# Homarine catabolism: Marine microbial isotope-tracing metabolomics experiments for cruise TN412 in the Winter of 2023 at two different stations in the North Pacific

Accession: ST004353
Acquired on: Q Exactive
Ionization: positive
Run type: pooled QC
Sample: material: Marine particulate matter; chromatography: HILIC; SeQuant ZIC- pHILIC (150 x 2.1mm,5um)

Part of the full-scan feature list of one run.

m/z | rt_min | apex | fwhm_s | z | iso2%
233.112 | 7.12 | 2.9e4 | 16 | - | -
143.040 | 7.14 | 2.6e4 | 20 | - | -
145.986 | 7.14 | 2.4e4 | 48 | - | -
352.047 | 7.15 | 4.5e4 | 21 | - | -
142.123 | 7.15 | 2.6e4 | 48 | - | -
65.027 | 7.15 | 2.5e4 | 12 | - | -
114.113 | 7.15 | 2.5e4 | 7 | - | -
112.051 | 7.17 | 1.8e5 | 5 | - | -
205.082 | 7.18 | 3.0e4 | 4 | - | -
423.183 | 7.18 | 2.2e4 | 17 | - | -
141.114 | 7.20 | 6.4e4 | 41 | - | -
84.081 | 7.20 | 2.9e4 | 29 | - | -
352.072 | 7.20 | 2.5e4 | 12 | - | -
105.045 | 7.23 | 3.7e4 | 7 | - | -
159.028 | 7.24 | 2.0e5 | 15 | - | -
172.097 | 7.24 | 3.6e4 | 82 | - | -
162.076 | 7.24 | 3.0e4 | 26 | - | -
161.096 | 7.26 | 7.4e4 | 249 | - | -
180.952 | 7.26 | 3.0e4 | 23 | - | -
150.078 | 7.26 | 2.5e4 | 13 | - | -
428.276 | 7.26 | 2.4e4 | 11 | - | -
138.066 | 7.28 | 2.8e4 | 44 | - | -
250.080 | 7.29 | 5.7e4 | 11 | - | -
204.079 | 7.29 | 3.2e4 | 17 | - | -
473.198 | 7.29 | 2.4e4 | 15 | - | -
183.102 | 7.29 | 2.3e4 | 25 | - | -
226.107 | 7.29 | 2.2e4 | 11 | - | -
182.103 | 7.31 | 7.5e4 | 21 | - | -
329.280 | 7.31 | 5.2e4 | 68 | - | -
165.076 | 7.31 | 4.5e4 | 16 | - | -
187.144 | 7.31 | 2.5e4 | 6 | - | -
207.018 | 7.31 | 2.3e4 | 16 | - | -
228.098 | 7.32 | 8.1e4 | 15 | - | -
138.043 | 7.32 | 6.7e4 | 17 | - | -
187.058 | 7.32 | 4.1e4 | 10 | - | -
226.054 | 7.32 | 2.9e4 | 17 | - | -
112.200 | 7.32 | 2.5e4 | 41 | - | -
233.112 | 7.34 | 2.3e4 | 12 | - | -
170.129 | 7.35 | 2.8e4 | 44 | - | -
134.118 | 7.35 | 2.3e4 | 8 | - | -
113.048 | 7.37 | 3.1e4 | 8 | - | -
190.050 | 7.37 | 2.3e4 | 21 | - | -
125.108 | 7.38 | 6.5e4 | 64 | - | -
196.064 | 7.40 | 4.5e4 | 13 | - | -
219.048 | 7.40 | 2.7e4 | 15 | - | -
95.019 | 7.40 | 2.6e4 | 31 | - | -
467.147 | 7.40 | 2.3e4 | 13 | - | -
128.082 | 7.43 | 3.0e4 | 25 | - | -
212.140 | 7.45 | 5.2e4 | 15 | - | -
148.097 | 7.46 | 3.6e4 | 25 | - | -
213.124 | 7.46 | 2.8e4 | 23 | - | -
274.910 | 7.48 | 1.8e5 | 4 | - | -
111.092 | 7.48 | 1.4e5 | 4 | - | -
340.882 | 7.48 | 8.8e4 | 4 | - | -
97.077 | 7.48 | 7.8e4 | 5 | - | -
101.071 | 7.48 | 7.1e4 | 5 | - | -
253.924 | 7.48 | 4.4e4 | 6 | - | -
127.087 | 7.48 | 4.4e4 | 6 | - | -
109.102 | 7.48 | 3.2e4 | 47 | - | -
77.039 | 7.48 | 2.3e4 | 37 | - | -
72.045 | 7.48 | 2.3e4 | 13 | - | -
75.056 | 7.49 | 1.6e5 | 75 | - | -
89.060 | 7.49 | 3.1e4 | 55 | - | -
355.369 | 7.49 | 2.8e4 | 42 | - | -
129.957 | 7.49 | 2.6e4 | 6 | - | -
186.222 | 7.49 | 2.6e4 | 12 | - | -
60.056 | 7.49 | 2.4e4 | 13 | - | -
120.066 | 7.51 | 2.7e4 | 58 | - | -
66.035 | 7.51 | 2.4e4 | 24 | - | -
77.073 | 7.54 | 4.7e4 | 15 | - | -
128.070 | 7.54 | 4.0e4 | 20 | - | -
112.175 | 7.54 | 2.2e4 | 6 | - | -
377.053 | 7.55 | 2.5e4 | 9 | - | -
285.145 | 7.57 | 6.4e4 | 16 | - | -
151.144 | 7.57 | 5.2e4 | 9 | - | -
206.046 | 7.57 | 4.0e4 | 12 | - | -
226.054 | 7.57 | 3.2e4 | 23 | - | -
326.056 | 7.58 | 6.1e4 | 11 | - | -
401.125 | 7.58 | 4.3e4 | 7 | - | -
154.086 | 7.58 | 3.8e4 | 60 | - | -
143.118 | 7.58 | 3.2e4 | 17 | - | -
150.027 | 7.58 | 3.0e4 | 68 | - | -
176.093 | 7.58 | 2.4e4 | 27 | - | -
384.110 | 7.60 | 5.3e4 | 12 | - | -
282.030 | 7.60 | 3.6e4 | 13 | - | -
199.181 | 7.60 | 3.4e4 | 58 | - | -
340.042 | 7.60 | 2.6e4 | 26 | - | -
181.123 | 7.60 | 2.5e4 | 28 | - | -
206.139 | 7.61 | 1.8e5 | 20 | - | -
266.007 | 7.61 | 2.5e4 | 47 | - | -
153.091 | 7.61 | 2.2e4 | 11 | - | -
191.139 | 7.63 | 4.3e4 | 12 | - | -
93.045 | 7.63 | 3.2e4 | 64 | - | -
251.223 | 7.63 | 3.1e4 | 18 | - | -
196.108 | 7.64 | 3.2e4 | 17 | - | -
244.191 | 7.64 | 2.2e4 | 17 | - | -
134.033 | 7.66 | 1.3e5 | 11 | - | -
113.048 | 7.66 | 7.6e4 | 7 | - | -
217.089 | 7.67 | 3.7e4 | 34 | - | -
216.096 | 7.67 | 3.0e4 | 89 | - | -
111.092 | 7.69 | 1.8e5 | 4 | - | -
274.910 | 7.69 | 1.7e5 | 4 | - | -
97.077 | 7.69 | 7.9e4 | 4 | - | -
113.110 | 7.71 | 1.5e5 | 236 | - | -
113.048 | 7.71 | 9.2e4 | 4 | - | -
382.083 | 7.71 | 3.0e4 | 17 | - | -
423.183 | 7.71 | 2.5e4 | 12 | - | -
245.096 | 7.71 | 2.4e4 | 10 | - | -
89.080 | 7.71 | 2.4e4 | 17 | - | -
119.055 | 7.71 | 2.3e4 | 6 | - | -
133.099 | 7.72 | 3.1e4 | 18 | - | -
112.421 | 7.72 | 3.1e4 | 7 | - | -
106.087 | 7.75 | 1.6e5 | 32 | - | -
84.081 | 7.75 | 2.4e4 | 25 | - | -
162.113 | 7.78 | 1.6e5 | 18 | - | -
257.267 | 7.78 | 3.3e4 | 77 | - | -
182.067 | 7.80 | 1.4e5 | 17 | - | -
160.097 | 7.80 | 9.0e4 | 19 | - | -
365.207 | 7.80 | 4.2e4 | 6 | - | -
152.071 | 7.81 | 1.4e5 | 14 | - | -
467.147 | 7.81 | 4.5e4 | 8 | - | -
506.040 | 7.81 | 4.4e4 | 6 | - | -
340.348 | 7.81 | 3.4e4 | 26 | - | -
199.181 | 7.81 | 3.1e4 | 28 | - | -
216.067 | 7.81 | 2.8e4 | 5 | - | -
174.113 | 7.83 | 4.0e4 | 21 | - | -
213.124 | 7.83 | 3.1e4 | 17 | - | -
171.138 | 7.83 | 2.8e4 | 23 | - | -
147.081 | 7.83 | 2.7e4 | 60 | - | -
226.108 | 7.83 | 2.6e4 | 23 | - | -
335.158 | 7.83 | 2.6e4 | 10 | - | -
182.118 | 7.83 | 2.5e4 | 6 | - | -
191.111 | 7.84 | 4.8e4 | 17 | - | -
355.368 | 7.84 | 2.5e4 | 12 | - | -
340.882 | 7.86 | 1.6e5 | 13 | - | -
69.045 | 7.86 | 1.2e5 | 9 | - | -
189.123 | 7.86 | 8.5e4 | 15 | - | -
168.069 | 7.86 | 6.0e4 | 12 | - | -
100.040 | 7.86 | 5.3e4 | 14 | - | -
166.086 | 7.86 | 4.5e4 | 9 | - | -
400.916 | 7.86 | 2.7e4 | 17 | - | -
148.039 | 7.86 | 2.6e4 | 14 | - | -
284.295 | 7.87 | 7.0e4 | 24 | - | -
150.027 | 7.87 | 3.3e4 | 12 | - | -
176.093 | 7.87 | 2.4e4 | 6 | - | -
213.094 | 7.89 | 5.5e4 | 54 | - | -
67.042 | 7.89 | 2.8e4 | 11 | - | -
181.123 | 7.89 | 2.6e4 | 8 | - | -
96.081 | 7.90 | 7.6e4 | 48 | - | -
158.081 | 7.90 | 4.5e4 | 17 | - | -
162.929 | 7.90 | 3.0e4 | 15 | - | -
380.875 | 7.92 | 1.1e5 | 5 | - | -
148.097 | 7.92 | 6.5e4 | 11 | - | -
252.929 | 7.92 | 4.8e4 | 6 | - | -
446.847 | 7.92 | 3.8e4 | 6 | - | -
82.946 | 7.92 | 3.0e4 | 7 | - | -
112.201 | 7.92 | 2.4e4 | 9 | - | -
102.128 | 7.94 | 4.9e4 | 29 | - | -
192.123 | 7.94 | 4.2e4 | 10 | - | -
163.076 | 7.94 | 3.6e4 | 30 | - | -
73.066 | 7.94 | 3.2e4 | 27 | - | -
317.998 | 7.94 | 2.6e4 | 8 | - | -
80.949 | 7.95 | 8.5e4 | 9 | - | -
199.170 | 7.95 | 3.8e4 | 16 | - | -
164.921 | 7.95 | 3.6e4 | 11 | - | -
354.099 | 7.95 | 2.9e4 | 30 | - | -
103.087 | 7.97 | 2.0e5 | 4 | - | -
109.076 | 7.97 | 1.7e5 | 6 | - | -
85.077 | 7.97 | 1.7e5 | 6 | - | -
113.108 | 7.97 | 1.6e5 | 6 | - | -
101.108 | 7.97 | 1.4e5 | 5 | - | -
318.900 | 7.97 | 1.4e5 | 11 | - | -
112.087 | 7.97 | 1.3e5 | 19 | - | -
140.082 | 7.97 | 1.1e5 | 9 | - | -
73.077 | 7.97 | 1.1e5 | 11 | - | -
107.967 | 7.97 | 9.3e4 | 5 | - | -
130.087 | 7.97 | 9.2e4 | 6 | - | -
115.123 | 7.97 | 8.6e4 | 13 | - | -
144.069 | 7.97 | 7.9e4 | 5 | - | -
136.062 | 7.97 | 7.8e4 | 6 | - | -
94.066 | 7.97 | 7.7e4 | 34 | - | -
145.079 | 7.97 | 7.0e4 | 12 | - | -
110.072 | 7.97 | 6.9e4 | 10 | - | -
139.050 | 7.97 | 6.1e4 | 23 | - | -
139.123 | 7.97 | 5.4e4 | 12 | - | -
170.129 | 7.97 | 4.8e4 | 6 | - | -
114.128 | 7.97 | 4.5e4 | 21 | - | -
154.059 | 7.97 | 3.0e4 | 13 | - | -
116.071 | 7.98 | 3.5e4 | 84 | - | -
186.124 | 7.98 | 3.1e4 | 22 | - | -
233.112 | 8.01 | 2.6e4 | 23 | - | -
118.420 | 8.03 | 6.6e4 | 7 | - | -
111.067 | 8.03 | 5.1e4 | 22 | - | -
118.154 | 8.03 | 4.0e4 | 7 | - | -
117.992 | 8.03 | 3.9e4 | 10 | - | -
202.922 | 8.03 | 3.5e4 | 16 | - | -
60.058 | 8.03 | 2.9e4 | 14 | - | -
108.081 | 8.03 | 2.8e4 | 35 | - | -
313.143 | 8.04 | 5.4e4 | 5 | - | -
467.147 | 8.04 | 4.0e4 | 16 | - | -
